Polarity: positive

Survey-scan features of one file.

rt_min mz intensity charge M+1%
15.72 764.437 2.9e1 - -
15.72 658.621 2.2e1 - -
15.72 595.604 1.8e1 - -
15.72 137.963 1.1e1 - -
15.72 171.155 8.3e0 - -
15.73 562.520 3.5e1 - -
15.73 759.491 2.2e1 - -
15.73 110.020 2.1e1 - -
15.73 453.791 1.9e1 - -
15.73 154.966 1.3e1 - -
15.73 507.466 9.1e0 - -
15.74 616.569 2.5e1 - -
15.74 693.677 1.1e1 - -
15.75 620.601 3.9e1 - -
15.75 577.532 2.5e1 - -
15.75 672.630 1.8e1 - -
15.75 504.469 1.0e1 - -
15.75 596.618 3.2e1 - -
15.75 605.573 2.3e1 - -
15.75 563.548 2.1e1 - -
15.75 587.544 1.4e1 - -
15.75 365.102 6.1e0 - -
15.76 574.532 3.0e1 - -
15.76 286.911 1.5e1 - -
15.76 215.121 1.5e1 - -
15.76 413.268 1.4e1 - -
15.76 113.513 9.9e0 - -
15.77 512.514 2.3e1 - -
15.77 537.518 1.6e1 - -
15.77 716.691 1.5e1 - -
15.77 647.638 1.4e1 - -
15.78 540.554 3.6e1 - -
15.78 618.603 3.5e1 - -
15.78 604.585 2.8e1 - -
15.78 660.647 2.6e1 - -
15.78 551.527 2.5e1 - -
15.78 640.576 1.1e1 - -
15.79 538.529 3.9e1 - -
15.79 526.522 3.3e1 - -
15.79 595.594 2.2e1 - -
15.79 758.478 1.2e1 - -
15.80 186.984 3.2e1 - -
15.80 546.489 2.2e1 - -
15.80 101.506 1.9e1 - -
15.80 523.498 1.3e1 - -
15.80 570.555 2.9e1 - -
15.80 102.130 2.6e1 - -
15.80 579.559 2.5e1 - -
15.80 682.614 1.7e1 - -
15.80 250.182 1.3e1 - -
15.80 157.088 1.3e1 - -
15.80 639.161 1.2e1 - -
15.80 228.195 1.1e1 - -
15.81 648.628 3.0e1 - -
15.81 616.582 2.9e1 1 55
15.81 702.692 2.1e1 - -
15.81 600.546 2.0e1 - -
15.81 140.958 1.7e1 - -
15.81 114.018 1.5e1 - -
15.82 536.520 3.8e1 - -
15.82 548.523 3.1e1 - -
15.82 565.549 2.5e1 - -
15.82 115.970 2.1e1 - -
15.82 484.489 1.4e1 - -
15.83 650.651 3.2e1 - -
15.83 610.611 3.0e1 - -
15.83 522.507 2.8e1 - -
15.83 136.021 1.7e1 - -
15.83 532.492 1.5e1 - -
15.84 596.594 3.4e1 - -
15.84 510.506 2.1e1 - -
15.84 672.644 1.9e1 - -
15.84 619.608 1.8e1 - -
15.84 583.591 1.3e1 - -
15.85 590.559 3.7e1 - -
15.85 594.598 3.5e1 - -
15.85 145.958 2.5e1 - -
15.86 536.509 3.7e1 - -
15.86 170.100 9.1e0 - -
15.86 653.689 8.4e0 - -
15.86 140.999 3.6e1 - -
15.86 579.569 3.1e1 - -
15.86 591.559 2.8e1 - -
15.86 721.696 8.1e0 - -
15.87 604.576 3.9e1 - -
15.87 662.665 3.0e1 - -
15.87 110.016 2.4e1 - -
15.87 339.350 2.2e1 - -
15.87 111.919 6.1e0 - -
15.87 571.585 5.5e0 - -
15.88 622.610 3.6e1 - -
15.88 602.563 3.6e1 - -
15.88 284.913 2.9e1 - -
15.88 565.540 2.8e1 - -
15.88 593.571 2.6e1 - -
15.88 103.953 1.9e1 - -
15.88 663.661 1.7e1 - -
15.88 484.482 9.5e0 - -
15.89 624.631 3.5e1 - -
15.89 522.498 3.0e1 - -
15.89 676.659 2.4e1 - -
15.89 547.502 1.7e1 - -
15.89 101.509 1.6e1 - -
15.89 102.091 1.3e1 - -
15.89 109.518 5.1e0 - -
15.90 648.639 3.3e1 - -
15.90 589.542 2.0e1 - -
15.90 617.573 1.9e1 - -
15.90 621.627 1.9e1 - -
15.90 644.597 1.8e1 - -
15.90 217.108 1.6e1 - -
15.91 112.517 3.8e1 - -
15.91 664.653 3.1e1 - -
15.91 588.545 2.6e1 - -
15.91 498.504 1.8e1 - -
15.91 518.464 1.7e1 - -
15.91 355.285 8.1e0 - -
15.91 472.494 6.3e0 - -
15.91 660.640 2.9e1 - -
15.91 621.608 2.0e1 - -
15.92 650.657 3.5e1 - -
15.92 646.623 3.0e1 - -
15.92 496.482 2.3e1 - -
15.92 563.535 2.1e1 - -
15.92 688.658 2.0e1 - -
15.92 561.509 1.3e1 - -
15.93 524.512 3.3e1 - -
15.93 662.657 2.6e1 - -
15.93 565.557 2.5e1 - -
15.93 339.342 2.0e1 - -
15.93 599.548 1.1e1 - -
15.93 147.938 1.0e1 - -
15.93 504.458 6.1e0 - -
15.94 587.511 2.0e1 - -
15.94 570.595 1.7e1 - -
15.94 217.104 1.6e1 - -
15.94 101.007 1.4e1 - -
15.94 259.148 6.1e0 - -
15.95 576.544 3.9e1 - -
15.95 102.126 2.5e1 - -
15.95 101.506 1.5e1 - -
15.95 142.987 1.3e1 - -
15.96 582.593 2.7e1 - -
15.96 614.562 2.2e1 - -
15.96 644.614 2.2e1 - -
15.96 157.082 1.4e1 - -
15.96 664.482 1.0e1 - -
15.97 604.581 3.1e1 - -
15.97 494.799 1.5e1 - -
15.97 101.962 7.1e0 - -
15.97 594.599 4.0e1 - -
15.97 140.994 3.6e1 - -
15.97 602.573 3.1e1 - -
15.97 562.540 3.1e1 - -
15.97 567.571 2.6e1 - -
15.97 706.696 1.8e1 - -
15.97 649.650 1.8e1 - -
15.97 443.332 1.6e1 - -
15.97 529.550 1.0e1 - -
15.98 622.622 3.8e1 - -
15.98 604.565 3.7e1 - -
15.98 100.013 2.9e1 - -
15.98 145.956 2.6e1 - -
15.98 630.588 2.5e1 - -
15.98 560.503 2.2e1 - -
15.98 642.605 1.8e1 - -
15.98 545.469 1.3e1 - -
15.98 102.086 9.8e0 - -
15.99 546.508 2.0e1 - -
15.99 572.502 1.5e1 - -
15.99 543.552 6.1e0 - -
16.00 662.660 2.7e1 - -
16.00 393.308 1.0e1 - -
16.00 257.135 8.1e0 - -
16.01 634.627 3.6e1 - -
16.01 512.506 2.9e1 - -
16.01 551.540 2.4e1 - -
16.01 101.010 1.4e1 - -
16.01 532.504 1.3e1 - -
16.01 250.176 1.1e1 - -
16.01 732.721 9.1e0 - -
16.01 663.460 9.1e0 - -
16.02 606.588 3.7e1 - -
16.02 100.012 2.4e1 - -
16.02 595.603 2.3e1 - -
16.02 577.547 2.1e1 - -
16.02 537.527 2.0e1 - -
16.02 702.691 1.7e1 - -
16.02 716.194 1.2e1 - -
16.02 573.526 1.1e1 - -
16.02 624.640 3.3e1 - -
16.02 102.125 2.8e1 - -
16.02 591.555 2.5e1 - -
16.02 621.611 2.1e1 - -
16.02 413.272 1.8e1 - -
16.02 617.580 1.7e1 - -
16.02 583.598 1.6e1 - -
16.02 670.613 1.5e1 - -
16.02 675.666 1.4e1 - -
16.02 215.126 1.3e1 - -
16.03 103.957 2.5e1 - -
16.03 623.627 2.0e1 - -
16.03 110.018 1.6e1 - -
16.03 694.689 1.3e1 - -
16.03 928.233 1.2e1 - -
16.03 149.933 1.1e1 - -
16.03 740.693 5.1e0 - -
16.04 243.885 4.1e1 - -
16.04 602.565 3.9e1 - -
16.04 593.572 2.6e1 - -
16.04 601.537 1.8e1 - -
16.04 584.612 1.6e1 - -
16.04 170.099 1.1e1 - -
16.05 142.987 1.6e1 - -
16.05 561.524 1.6e1 - -
16.05 708.723 1.3e1 - -
16.05 113.966 1.1e1 - -
16.05 529.573 4.7e0 - -
16.06 608.609 3.7e1 - -
16.06 610.619 3.6e1 - -
16.06 674.655 2.3e1 - -
16.06 182.191 1.9e1 - -
16.06 102.077 1.5e1 - -
16.07 540.540 3.1e1 - -
16.07 113.012 2.5e1 - -
16.07 690.709 1.6e1 - -
16.07 138.981 1.4e1 - -
16.08 607.593 2.8e1 - -
16.08 927.250 2.6e1 - -
16.08 676.675 2.4e1 - -
16.08 629.578 2.1e1 - -
16.08 570.582 2.0e1 - -
16.08 661.641 1.8e1 - -
16.08 124.081 6.7e0 - -
16.08 187.129 6.1e0 - -
16.08 538.531 3.9e1 - -
16.08 512.516 1.8e1 - -
16.08 547.487 1.4e1 - -
16.08 494.813 9.2e0 - -
16.09 648.637 3.0e1 - -
16.09 652.658 2.7e1 - -
16.09 141.000 2.6e1 - -
16.09 577.548 2.3e1 - -
16.09 633.606 1.5e1 - -
16.09 492.446 9.1e0 - -
16.09 499.501 6.1e0 - -
16.10 672.640 2.3e1 1 39
16.10 639.669 2.2e1 - -
16.10 487.361 1.4e1 - -
16.11 113.016 2.7e1 - -
16.11 674.640 2.7e1 - -
16.11 534.505 1.9e1 - -
16.11 679.664 1.9e1 - -
16.11 217.104 1.7e1 - -
16.11 110.018 1.5e1 - -
16.11 507.475 1.0e1 - -
16.12 143.963 4.1e1 - -
16.12 536.520 4.0e1 - -
16.12 540.546 3.6e1 - -
16.12 630.594 3.3e1 - -
16.12 583.586 2.2e1 - -
16.12 284.910 2.0e1 - -
16.13 111.522 3.1e1 - -
16.13 712.655 7.8e0 - -
16.13 619.433 7.1e0 - -
16.13 685.681 6.9e0 - -
16.13 758.498 1.0e1 - -
16.13 114.015 9.1e0 - -
16.14 660.651 3.1e1 - -
16.14 581.579 2.8e1 - -
16.14 684.628 1.7e1 - -
16.15 664.658 2.6e1 - -
16.15 600.535 2.1e1 - -
16.15 619.602 2.0e1 - -
16.15 542.564 1.5e1 - -
16.16 632.618 2.9e1 - -
16.16 406.324 2.3e1 - -
16.17 596.620 2.6e1 - -
16.18 319.300 3.7e1 - -
16.18 554.548 3.1e1 - -
16.18 602.560 2.8e1 - -
16.18 522.495 2.6e1 - -
16.18 677.666 1.6e1 - -
16.18 651.661 1.6e1 - -
16.18 541.538 1.5e1 - -
16.18 544.486 1.5e1 - -
16.18 124.088 9.1e0 - -
16.18 165.988 8.1e0 - -
16.19 576.554 4.0e1 - -
16.19 554.570 3.2e1 1 51
16.19 577.540 2.4e1 - -
16.19 714.673 1.1e1 - -
16.19 634.623 3.6e1 - -
16.19 182.963 3.6e1 - -
16.19 658.624 2.4e1 - -
16.19 575.415 1.1e1 - -
16.20 535.507 1.7e1 - -
16.20 671.623 1.5e1 - -
16.20 543.463 7.1e0 - -
16.21 103.958 2.8e1 - -
16.21 534.505 1.9e1 - -
16.21 663.474 1.7e1 - -
16.21 649.626 1.2e1 - -
16.22 552.549 3.9e1 - -
16.22 562.533 3.1e1 - -
16.22 593.590 2.4e1 - -
16.22 186.979 2.2e1 - -
16.22 656.602 2.0e1 - -
16.22 561.494 1.7e1 - -
16.22 147.935 1.0e1 - -
16.22 742.705 9.1e0 - -
16.22 365.099 9.1e0 - -
16.22 271.186 8.1e0 - -
16.23 596.600 4.0e1 - -
16.23 602.547 2.5e1 - -
16.23 570.585 1.7e1 - -
16.24 590.567 3.7e1 - -
16.24 595.596 2.5e1 - -
16.24 539.538 2.4e1 - -
16.24 678.674 1.9e1 - -
16.24 453.774 1.2e1 - -
16.24 570.453 1.1e1 - -
16.24 158.969 9.2e0 - -
16.24 660.632 3.0e1 - -
16.24 596.613 2.7e1 - -
16.24 567.571 2.5e1 - -
16.24 103.956 2.3e1 - -
16.24 551.524 2.2e1 - -
16.24 696.639 9.1e0 - -
16.25 656.230 2.3e1 - -
16.25 658.638 2.1e1 - -
16.25 170.094 1.9e1 - -
16.25 546.491 1.5e1 - -
16.25 639.157 8.1e0 - -
16.26 243.889 3.2e1 - -
16.26 536.509 2.8e1 - -
16.26 443.329 2.5e1 - -
16.26 648.634 2.2e1 - -
16.26 136.023 1.4e1 - -
16.27 582.584 3.3e1 - -
16.27 100.014 1.2e1 - -
16.27 101.507 1.1e1 - -
16.27 726.665 8.1e0 - -
16.28 676.657 2.5e1 - -
16.28 541.548 1.7e1 - -
16.28 523.503 1.6e1 - -
16.28 498.493 1.3e1 - -
16.29 632.604 3.4e1 - -
16.29 590.544 3.3e1 - -
16.29 586.521 1.9e1 - -
16.29 573.520 1.2e1 - -
16.29 149.931 1.0e1 - -
16.29 742.728 7.1e0 - -
16.30 678.685 2.2e1 - -
16.30 716.197 1.0e1 - -
16.30 618.601 3.8e1 - -
16.30 646.620 3.0e1 - -
16.30 565.547 2.5e1 - -
16.30 105.956 1.0e1 - -
16.31 568.573 3.6e1 - -
16.31 633.606 2.5e1 - -
16.31 273.169 2.2e1 1 23
16.31 339.350 1.5e1 - -
16.32 624.632 2.8e1 - -
16.32 182.190 2.4e1 - -
16.32 504.456 1.0e1 - -
16.32 813.201 8.1e0 - -
16.33 604.566 3.8e1 - -
16.33 554.561 3.2e1 - -
16.33 616.575 2.9e1 - -
16.33 182.964 2.8e1 - -
16.33 526.534 2.8e1 - -
16.33 173.085 8.1e0 - -
16.34 578.563 4.1e1 1 49
16.34 621.616 2.6e1 - -
16.34 539.531 2.3e1 - -
16.34 215.125 1.8e1 - -
16.34 601.563 1.7e1 - -
16.34 149.019 1.3e1 - -
16.35 623.609 2.1e1 - -
16.35 715.203 1.7e1 - -
16.35 228.198 1.2e1 - -
16.35 393.296 9.1e0 - -
16.35 113.965 6.1e0 - -
16.35 184.986 4.1e1 - -
16.35 608.596 4.1e1 - -
16.35 582.598 2.7e1 - -
16.35 217.103 2.1e1 - -
16.35 651.663 1.9e1 - -
16.35 563.533 1.8e1 - -
16.35 487.365 1.5e1 - -
16.36 105.957 1.3e1 - -
16.37 536.512 2.6e1 - -
16.37 250.178 1.2e1 - -
16.37 110.015 1.2e1 - -
16.37 544.475 1.1e1 - -
16.37 712.671 9.1e0 - -
16.38 522.504 1.7e1 - -
16.38 147.939 1.4e1 - -
16.38 528.538 1.0e1 - -
